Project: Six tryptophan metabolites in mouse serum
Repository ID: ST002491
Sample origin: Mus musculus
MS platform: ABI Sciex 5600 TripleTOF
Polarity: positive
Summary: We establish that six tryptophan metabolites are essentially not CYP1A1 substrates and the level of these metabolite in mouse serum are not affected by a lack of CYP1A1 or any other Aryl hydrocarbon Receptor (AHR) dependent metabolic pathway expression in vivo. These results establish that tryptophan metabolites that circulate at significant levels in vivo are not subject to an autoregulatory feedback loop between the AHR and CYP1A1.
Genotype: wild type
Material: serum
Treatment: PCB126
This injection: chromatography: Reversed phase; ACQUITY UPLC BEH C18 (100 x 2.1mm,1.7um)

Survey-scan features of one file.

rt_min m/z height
5.74 420.425 6.7e3
5.74 424.669 5.4e3
5.74 424.167 5.0e3
5.74 420.675 4.5e3
5.74 839.842 4.3e3
5.74 848.829 3.9e3
5.90 428.190 4.3e3
5.98 245.136 8.0e3
5.98 196.094 4.7e3
6.06 241.105 1.2e4
6.06 197.079 7.3e3
6.06 157.085 4.0e3
6.10 333.189 4.1e3
6.30 241.105 1.2e4
6.38 260.186 2.0e4
6.46 206.081 2.9e3
6.46 255.120 2.8e3
6.46 197.117 2.4e3
6.50 377.215 2.6e3
6.54 174.112 4.3e3
6.54 196.094 3.7e3
6.54 303.178 2.5e3
6.69 241.105 2.6e4
6.69 313.062 5.0e3
6.81 299.147 2.3e3
6.93 347.205 4.2e3
7.05 441.117 2.6e3
7.25 391.231 2.8e3
7.33 171.101 7.7e4
7.33 211.094 7.5e4
7.33 125.096 4.1e4
7.33 283.051 1.6e4
7.33 284.058 1.0e4
7.33 233.076 1.0e4
7.33 153.091 7.2e3
7.33 227.060 2.8e3
7.37 549.184 1.1e4
7.37 551.183 8.2e3
7.41 215.128 1.4e4
7.45 313.162 1.1e4
7.45 273.168 4.8e3
7.45 271.152 2.5e3
7.53 255.121 2.0e4
7.53 233.139 4.7e3
7.53 327.077 2.9e3
7.56 435.257 2.5e3
7.56 185.115 2.4e3
7.72 977.243 1.1e4
7.72 976.991 5.9e3
7.72 982.483 2.2e3
8.08 405.246 2.5e3
8.32 449.273 2.3e3
8.44 54.009 1.0e4
8.55 269.137 5.6e4
8.55 229.144 3.6e4
8.55 185.117 1.1e4
8.55 225.110 9.1e3
8.55 247.155 8.9e3
8.55 297.067 8.1e3
8.55 300.068 4.9e3
8.55 298.074 4.9e3
8.55 139.112 4.0e3
8.55 301.073 3.2e3
8.55 341.093 3.0e3
8.55 331.210 2.8e3
8.59 493.298 2.6e3
8.83 788.929 4.5e3
8.95 288.217 5.2e3
9.07 158.961 3.3e3
9.27 853.969 5.0e3
9.27 975.822 4.9e3
9.27 281.173 4.9e3
9.27 854.096 4.7e3
9.27 854.222 4.1e3
9.27 853.845 4.1e3
9.27 759.308 4.1e3
9.27 975.677 3.7e3
9.27 759.195 3.3e3
9.27 759.085 2.9e3
9.27 976.109 2.6e3
9.27 853.720 2.4e3
9.31 975.964 3.2e3
9.43 209.117 4.4e3
9.58 283.152 3.9e3
9.78 199.133 1.7e4
9.78 239.126 1.2e4
9.78 311.082 1.0e4
9.78 153.127 4.0e3
9.78 293.173 2.7e3
9.78 314.090 2.4e3
10.02 213.110 2.1e4
10.10 211.133 4.4e3
10.10 233.115 3.8e3
10.14 972.145 3.6e3
10.14 972.034 2.9e3
10.18 930.370 1.5e4
10.18 930.270 1.5e4
10.18 930.471 1.2e4
10.18 930.170 1.1e4
10.18 845.883 8.1e3
10.18 845.974 7.7e3
10.18 845.792 6.3e3
10.18 846.065 6.1e3
10.18 845.700 5.8e3
10.18 930.771 4.6e3
10.18 845.609 4.1e3
10.18 929.970 3.8e3
10.18 246.243 3.8e3
10.18 929.869 3.6e3
10.18 846.154 3.5e3
10.18 845.518 3.1e3
10.18 846.245 2.5e3
10.18 932.571 2.3e3
10.18 775.477 2.2e3
10.22 930.068 7.8e3
10.34 266.172 2.4e3
10.46 277.041 2.0e4
10.53 873.529 8.0e3
10.53 976.134 3.3e3
10.53 873.932 2.8e3
10.53 988.481 2.5e3
10.53 875.728 2.5e3
10.53 967.153 2.2e3
10.57 970.364 4.7e4
10.57 970.252 3.9e4
10.57 970.698 3.3e4
10.57 971.032 1.3e4
10.57 873.431 7.7e3
10.57 873.631 7.2e3
10.57 873.328 6.9e3
10.57 970.030 6.8e3
10.57 873.229 3.6e3
10.57 974.695 3.3e3
10.57 974.805 2.6e3
10.57 974.584 2.3e3
10.61 970.143 1.4e4
10.61 383.168 4.1e3
10.61 956.138 3.5e3
10.61 956.025 3.1e3
10.69 948.355 7.0e3
10.69 948.690 5.0e3
10.69 948.244 4.6e3
10.69 948.134 3.5e3
10.81 968.588 2.3e4
10.81 968.476 2.1e4
10.81 968.922 1.5e4
10.81 968.365 1.2e4
10.81 871.731 8.4e3
10.81 871.831 7.8e3
10.81 971.031 7.7e3
10.81 871.930 7.5e3
10.81 872.032 6.5e3
10.81 970.920 6.4e3
10.81 968.255 6.4e3
10.81 970.809 6.3e3
10.81 971.256 5.2e3
10.81 968.141 4.8e3
10.81 872.132 4.7e3
10.81 974.470 3.7e3
10.81 971.365 3.7e3
10.81 871.531 3.2e3
10.81 974.802 2.7e3
10.81 972.694 2.6e3
10.81 972.806 2.3e3
10.97 297.168 2.8e3
11.01 277.189 3.0e3
11.01 213.148 2.8e3
11.01 397.184 2.7e3
11.21 982.145 1.3e4
11.21 982.032 1.3e4
11.21 981.922 1.0e4
11.21 982.367 9.6e3
11.21 982.480 6.8e3
11.21 397.185 3.3e3
11.21 981.699 3.2e3
11.21 984.476 2.3e3
11.21 984.364 2.2e3
11.25 467.153 3.5e3
11.37 158.961 3.3e3
11.72 397.184 7.1e3
11.80 250.178 8.1e3
11.80 228.196 6.2e3
11.92 389.218 2.8e3
12.00 279.094 6.7e3
12.00 255.159 2.5e3
12.20 411.199 4.9e4
12.20 389.218 2.5e4
12.20 257.175 9.6e3
12.20 406.245 5.2e3
12.20 442.130 5.0e3
12.20 371.207 3.8e3
12.20 227.165 2.2e3
12.24 274.275 7.8e4
12.32 512.338 4.6e3
12.40 309.132 1.9e4
12.40 304.177 2.6e3
12.44 302.216 1.1e4
12.44 353.159 5.4e3
12.44 331.210 4.7e3
12.44 353.194 3.9e3
